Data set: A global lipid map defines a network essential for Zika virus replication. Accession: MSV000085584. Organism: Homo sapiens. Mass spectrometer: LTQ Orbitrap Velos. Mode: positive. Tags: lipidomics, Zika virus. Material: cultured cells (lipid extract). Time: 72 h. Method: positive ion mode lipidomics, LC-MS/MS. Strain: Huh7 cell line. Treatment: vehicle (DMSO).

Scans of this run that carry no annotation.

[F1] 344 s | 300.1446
199.0755	6
253.1496	5
254.1501	11
258.1966	9
259.2514	6
265.2960	8
273.3239	15
282.3091	100
283.2299	27
285.7458	6

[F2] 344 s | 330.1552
145.1047	9
186.0585	15
258.0980	2
330.1564	100

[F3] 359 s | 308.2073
102.0928	12
129.0448	43
143.0839	4
171.1045	64
176.0868	100
218.1594	75
290.2768	9

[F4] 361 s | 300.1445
106.1087	12
151.0773	8
171.1553	7
186.1644	6
230.1678	8
240.2030	9
244.1153	5
245.1817	5
282.2438	100
283.3429	27

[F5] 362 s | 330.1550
145.1045	9
186.0584	14
258.0979	2
330.1562	100

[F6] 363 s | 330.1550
131.0466	15
145.1379	17
186.0527	95
255.1563	20
258.3047	21
270.2459	30
272.3364	21
311.2727	30
312.3238	100
313.3127	41

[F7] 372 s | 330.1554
186.1188	71
186.9832	25
238.0044	15
258.2083	13
270.2281	24
270.9789	11
284.2801	15
294.2589	23
312.3705	62
313.3496	100

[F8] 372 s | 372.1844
186.0585	1
313.2380	2
354.3381	1
372.1843	100

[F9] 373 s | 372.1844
147.0889	5
228.1306	7
259.2095	6
286.1717	6
313.3691	35
353.3815	17
354.4356	100
355.3704	30
356.1704	10
363.3301	6

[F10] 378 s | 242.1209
106.0671	6
136.8227	10
141.8874	7
183.2255	6
195.1690	6
200.0087	18
207.0582	9
214.2403	17
224.1532	100
225.1773	70

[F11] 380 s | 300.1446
141.0126	48
184.1627	15
212.2156	100
214.8408	16
216.2688	27
230.2844	18
240.2214	53
242.2108	22
246.2363	17
283.3311	54

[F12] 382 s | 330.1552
73.0590	27
186.1100	100
256.1914	34
270.3180	51
272.0934	25
285.2335	28
294.0591	21
295.2074	22
311.3842	60
312.2984	94

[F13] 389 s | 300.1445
105.0234	7
210.2626	5
216.2412	5
240.1888	14
254.1389	9
255.2545	5
265.1992	9
268.3150	12
273.3140	10
282.2932	100

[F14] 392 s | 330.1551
145.1046	4
186.0585	7
258.0983	1
330.1564	100

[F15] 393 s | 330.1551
145.0200	9
186.0239	40
226.2708	9
268.2861	100
270.1479	17
272.2256	19
287.2769	8
311.3591	43
312.2918	44
313.2914	27

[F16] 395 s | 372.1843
147.1276	6
186.0314	5
241.2971	5
260.1611	8
312.3214	9
314.1917	5
344.3158	5
354.3430	77
355.2015	23
356.0835	100

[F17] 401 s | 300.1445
106.0691	11
227.2856	19
240.2776	9
240.9745	17
255.2651	15
258.3055	18
272.3055	13
277.0063	9
282.2745	100
283.2286	35

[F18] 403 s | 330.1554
145.1045	4
186.0584	7
258.0983	1
268.2635	1
330.1563	100

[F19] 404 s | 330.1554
145.1409	14
186.0385	55
187.1030	54
188.1662	22
262.2454	13
268.3239	100
270.1817	24
311.2612	39
312.2985	46
313.3115	15

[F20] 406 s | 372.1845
186.0583	1
324.3270	1
354.3376	1
372.1844	100

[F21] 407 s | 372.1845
186.1157	7
228.1738	7
273.2702	6
311.2357	6
314.2225	6
327.1080	6
336.3497	10
354.4020	100
355.4232	32
356.3168	6

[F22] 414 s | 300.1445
172.2071	8
212.1757	12
228.1850	6
230.1959	7
246.3115	6
255.7712	9
259.1632	17
271.1868	6
282.3011	100
283.2648	24

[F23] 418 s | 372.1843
147.0824	5
185.9908	7
255.1180	17
260.1836	5
314.2975	7
336.2420	8
353.3964	13
354.3534	100
355.2949	27
356.1843	11

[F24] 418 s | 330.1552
145.1046	4
186.0585	7
258.0979	1
330.1565	100

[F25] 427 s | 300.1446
87.9556	12
151.1729	9
238.2519	10
240.0496	19
241.2480	7
258.1811	6
265.2765	8
281.2683	7
282.2932	100
283.2715	9

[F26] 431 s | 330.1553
145.1046	4
186.0585	6
258.0976	1
330.1565	100

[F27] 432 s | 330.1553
145.0678	35
186.0304	100
254.0680	25
258.0672	35
269.3304	31
270.2386	29
272.1376	31
284.3394	20
312.3325	88
313.2692	45

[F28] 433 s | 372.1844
283.3519	13
330.1499	8
336.1443	6
354.3954	100
355.2975	15
356.2819	5

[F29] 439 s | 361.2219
91.0427	6
97.9134	5
129.0183	100
184.2390	6
185.0808	56
231.0142	16
236.9471	5
244.0000	5
249.0244	40
305.0863	12

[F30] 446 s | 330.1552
145.1046	4
186.0584	6
258.0977	1
330.1565	100

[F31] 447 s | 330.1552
145.0969	34
186.1397	100
259.0339	21
270.2500	29
284.2495	16
293.8909	16
298.3056	14
311.3863	61
312.2634	77
313.2573	50

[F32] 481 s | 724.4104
482.5374	8
544.4548	16
604.3389	15
619.3663	30
637.3254	100
638.4001	43
666.2820	6
688.1964	23
706.6965	54
707.6375	56

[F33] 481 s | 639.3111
338.0280	4
393.0872	7
394.0905	9
395.0924	7
526.1841	21
527.1869	33
582.2474	37
583.2498	100
639.3133	12

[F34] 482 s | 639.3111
581.4330	13
582.3802	100
583.2842	96
583.9851	7

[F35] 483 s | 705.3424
399.7012	18
449.1057	18
627.7547	32
645.5381	77
646.6559	100
659.3616	22
670.6369	20
672.7156	48
673.6657	27
679.0519	34

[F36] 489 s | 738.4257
307.3196	43
311.2984	11
637.3433	15
678.4399	14
700.0721	11
702.3400	20
703.3912	13
720.4909	36
721.6537	100
730.1263	12

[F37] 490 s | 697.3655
576.1350	35
577.7978	27
599.5831	30
621.4554	19
637.4789	73
639.1097	56
661.2799	20
679.6275	21
680.6216	100
688.8618	18

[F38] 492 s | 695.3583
307.3302	35
308.3437	22
634.2750	30
637.4370	33
657.4095	42
658.5046	32
659.4200	73
663.5396	23
677.8761	36
678.6764	100

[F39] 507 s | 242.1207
158.1665	9
182.1050	9
183.0849	8
185.0946	7
186.2385	10
197.0429	19
200.0233	20
223.2508	14
224.2488	100
225.1337	69

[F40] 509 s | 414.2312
301.1883	12
302.2677	4
356.4106	7
357.3467	8
378.3353	8
396.3975	26
397.3549	100

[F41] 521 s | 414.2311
301.1391	10
327.3455	7
354.4278	6
356.3043	5
357.2565	13
395.3756	10
396.4510	26
397.3687	100

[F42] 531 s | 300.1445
106.1202	5
156.0739	6
235.2632	5
241.8337	4
244.1259	6
254.2885	4
256.2556	7
264.3070	9
270.1796	5
282.3453	100

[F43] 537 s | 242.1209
106.0649	1
242.1211	100

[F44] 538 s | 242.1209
127.0504	7
142.1446	25
149.0799	14
165.1070	6
179.2262	16
182.0574	22
196.2490	11
200.2365	17
224.2314	52
225.2431	100

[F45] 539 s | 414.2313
301.1468	8
302.2502	8
327.1859	10
357.2303	8
395.4723	7
396.3907	27
397.3376	100

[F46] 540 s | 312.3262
109.0619	8
112.1504	6
183.1685	8
205.1439	7
270.8470	6
276.0602	18
280.2182	9
294.2831	90
295.2834	18
312.3288	100

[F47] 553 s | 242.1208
97.0448	5
172.1950	4
182.0311	24
196.1703	6
200.1062	10
207.1661	12
210.1736	4
214.2716	13
224.1632	100
225.1227	58

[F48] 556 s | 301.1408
254.2846	2
270.2794	10
271.2830	3
282.2793	10
283.2829	3
301.1435	100

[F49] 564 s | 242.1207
167.1566	4
168.1687	4
182.1327	11
200.2102	7
207.2657	14
224.1404	100
225.2759	34

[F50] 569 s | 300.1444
107.0300	8
160.1087	6
173.1825	10
200.9613	5
226.1432	6
258.2551	10
272.2796	7
281.2873	12
282.2766	100
283.1398	30

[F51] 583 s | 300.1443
88.1175	79
133.0150	55
158.1625	20
226.1523	15
243.1732	20
244.1079	15
265.2618	71
270.2542	66
274.2811	19
283.3045	100

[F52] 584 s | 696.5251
171.1013	45
227.1903	100
227.9608	5
309.3630	4
635.2849	12
658.2538	7
660.2599	17
678.6600	5
679.5493	15

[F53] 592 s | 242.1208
100.0077	9
155.1682	9
183.0916	8
185.2175	5
196.1276	18
207.2010	13
224.2040	100
225.1876	82

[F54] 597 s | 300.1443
199.2267	10
240.2846	7
265.2109	8
282.2378	100
283.3117	36

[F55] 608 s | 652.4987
171.0551	43
227.1738	100
284.8459	8
404.4845	5
592.3602	6
593.4820	4
594.5612	4
595.3326	5
634.6070	16
635.4968	54

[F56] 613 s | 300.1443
106.1237	8
169.0968	5
193.1926	4
212.2721	4
225.2635	9
264.1776	12
268.2440	7
273.2862	26
282.2912	100
283.3180	32

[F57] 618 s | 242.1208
123.1098	5
155.0845	9
169.1473	6
182.1641	22
183.0503	7
200.1848	6
207.2069	25
224.2282	100
225.1183	59

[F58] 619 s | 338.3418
88.0782	24
250.2599	6
278.2910	5
303.3305	27
321.3839	100

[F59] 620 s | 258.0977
85.0986	4
142.0882	6
171.1554	5
184.0345	16
187.1375	9
197.2016	5
198.8944	4
213.2660	5
240.2558	100
241.2320	25

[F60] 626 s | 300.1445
184.9219	6
213.8665	16
225.2642	9
228.0195	10
230.2835	10
240.0393	6
273.2522	10
283.3088	100

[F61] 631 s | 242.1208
128.9631	13
182.2010	9
196.1762	13
200.2257	29
206.2610	17
210.2406	12
214.1302	7
224.1384	100
225.1850	82
225.8920	7

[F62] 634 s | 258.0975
147.0431	9
170.1648	19
184.1396	18
198.1168	12
199.0377	9
217.0537	9
226.2197	13
228.8391	10
240.2347	100
241.1975	10

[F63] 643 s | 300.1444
106.1223	23
156.2006	7
232.2731	9
253.2513	13
255.1801	17
257.2708	20
258.2857	16
264.1875	7
273.2815	36
283.3497	100

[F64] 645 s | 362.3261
186.0730	8
210.2034	4
259.1122	44
260.2330	100
288.2355	4
302.0347	9
306.1128	5
344.3336	23
345.3044	24

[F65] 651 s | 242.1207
92.8734	6
106.1066	11
170.1472	6
182.2039	20
183.1747	16
184.2038	6
200.1053	28
207.2179	8
224.2539	100
225.2198	66

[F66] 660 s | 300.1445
122.0521	8
169.8473	12
172.2105	7
237.2193	5
240.1202	10
243.1534	8
263.2689	10
273.3369	15
282.2101	100
283.2444	27

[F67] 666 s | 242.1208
180.9380	7
183.1633	17
196.2293	19
200.1381	26
206.1657	12
207.0813	23
215.8228	7
224.1881	66
225.2486	100
226.1539	7

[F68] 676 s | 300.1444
81.1075	9
106.0719	10
188.1163	9
212.0907	7
213.8684	9
214.9294	6
240.2666	31
268.3283	9
282.2861	100
283.2137	27

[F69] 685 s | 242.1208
163.0172	6
165.1915	5
183.0601	15
200.2286	8
205.1699	5
206.1627	4
207.0865	24
214.2140	13
224.1618	100
225.1616	67

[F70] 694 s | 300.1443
109.1362	8
111.1109	6
123.0681	9
167.1037	9
223.2392	22
256.1148	5
264.2795	11
268.3123	15
283.2805	100
284.0330	6

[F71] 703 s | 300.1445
105.9334	5
171.1478	8
207.1836	7
240.2563	6
256.2159	8
265.1059	7
268.2963	16
273.3279	12
282.2593	100
283.1284	19

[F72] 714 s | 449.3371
140.9817	99
257.2001	33
291.2177	100
330.0870	32
344.2851	58
406.9081	86
413.3028	97
432.3697	98
439.3560	67
441.1965	80

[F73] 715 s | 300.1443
82.0934	11
210.0029	39
212.2391	11
240.1222	44
255.2537	60
256.2089	18
258.1602	12
259.1986	12
273.3167	43
283.3472	100

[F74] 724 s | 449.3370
193.8363	63
211.2231	61
235.2686	43
362.2706	66
390.0477	100
411.0154	75
414.1979	41
427.3258	66
431.4102	77
432.2255	84

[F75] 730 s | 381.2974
97.1101	7
205.2346	7
253.1951	8
265.2205	6
268.2884	6
289.2827	14
325.3604	10
345.3505	15
363.3292	100
364.2403	17

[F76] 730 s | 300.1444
110.9626	14
148.8879	11
202.1105	8
213.0779	14
264.2135	12
265.1975	11
268.3183	12
282.3268	100
283.2548	29
284.1191	19

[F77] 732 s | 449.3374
146.9458	14
168.1660	11
289.1023	11
344.4101	10
362.4409	11
406.3579	10
413.3427	17
431.4436	100
433.3213	10
438.4450	22

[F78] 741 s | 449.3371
142.1408	11
291.2826	14
308.3588	14
362.1523	14
388.7701	15
391.0991	11
408.0470	13
431.4832	100
432.3665	13
443.3452	12

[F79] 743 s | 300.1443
123.0789	11
146.0790	12
240.2513	14
242.0919	22
257.1915	9
258.2623	9
259.1437	10
264.7764	16
273.3180	40
282.3544	100

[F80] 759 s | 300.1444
107.0796	12
151.1797	12
170.0470	10
187.1228	13
213.2361	15
255.2246	25
264.3087	10
274.3372	9
282.3252	100
283.2302	56

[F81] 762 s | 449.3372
173.1953	77
230.8992	87
230.9741	81
281.8877	100
297.2325	93
362.8588	93
381.0545	81

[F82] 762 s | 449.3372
337.3056	20
377.3354	14
389.3595	33
391.2594	28
413.2557	19
414.0297	22
431.4398	100
432.2841	34
438.3834	93
441.1703	14

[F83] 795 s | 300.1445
137.0312	10
212.2049	10
229.2168	7
230.0167	12
240.1678	22
256.1074	7
258.2813	20
265.1805	9
282.2723	100
283.2270	66

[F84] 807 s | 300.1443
85.1043	8
114.0376	12
180.0639	15
207.2439	15
213.2658	6
232.1805	9
240.1940	19
273.2057	22
282.3194	100
283.2635	52

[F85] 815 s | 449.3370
124.1648	67
143.1092	100
155.0087	69
175.8746	83
329.0912	78
413.1960	67
421.1452	75

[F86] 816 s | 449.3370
141.1568	26
290.2317	24
291.2979	19
381.3289	14
389.4154	14
391.2247	23
413.4037	21
431.4927	100
432.4099	22
441.4515	13

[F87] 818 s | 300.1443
106.1305	15
225.0891	12
226.2813	38
240.2429	12
243.0723	16
256.2456	15
258.2393	31
259.1411	19
282.2244	100
283.3416	80

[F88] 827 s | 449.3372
137.9350	86
170.8625	100
211.0041	92
310.3151	87
361.7978	98

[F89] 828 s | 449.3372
141.1079	32
279.2574	23
291.2429	18
362.2767	13
381.2724	35
391.1891	26
421.4364	23
428.9029	14
431.4244	100
438.6673	13

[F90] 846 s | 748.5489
183.9934	49
476.3740	45
494.3454	100
496.4828	6
689.5760	5
730.6010	38

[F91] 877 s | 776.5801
183.9931	100
689.4927	11
758.6642	12

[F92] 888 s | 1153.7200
747.3458	38
791.7134	27
819.9163	25
843.1955	36
1073.8376	39
1075.0397	46
1088.9595	40
1095.6930	31
1117.7310	34
1153.7332	100

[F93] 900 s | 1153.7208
511.3520	25
818.6871	47
846.7216	22
889.6641	29
1037.5579	38
1063.9324	24
1068.7391	42
1095.7386	69
1117.2108	100
1118.1459	68

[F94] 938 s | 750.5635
184.0446	26
478.3824	43
496.3745	100
496.9996	5
691.5283	9
732.6164	5

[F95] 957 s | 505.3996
195.0936	17
418.4803	27
444.1373	19
445.4457	32
477.6993	16
486.6741	30
487.5660	100
488.4430	58
489.5457	28
497.0415	14

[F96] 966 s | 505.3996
297.3715	21
407.4547	34
408.3491	34
418.4761	46
444.4792	28
445.3702	22
486.4941	26
487.5636	100
488.4717	52
497.1927	80

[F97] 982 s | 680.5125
184.0736	100
185.0771	27
186.0779	12

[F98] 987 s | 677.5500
184.0735	100
185.0772	30
186.0779	13

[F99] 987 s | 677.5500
184.0131	100
185.0236	28
185.9864	12
659.6098	10

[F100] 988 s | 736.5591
549.5573	6
550.5566	7
551.5624	40
595.5359	100
678.6091	15
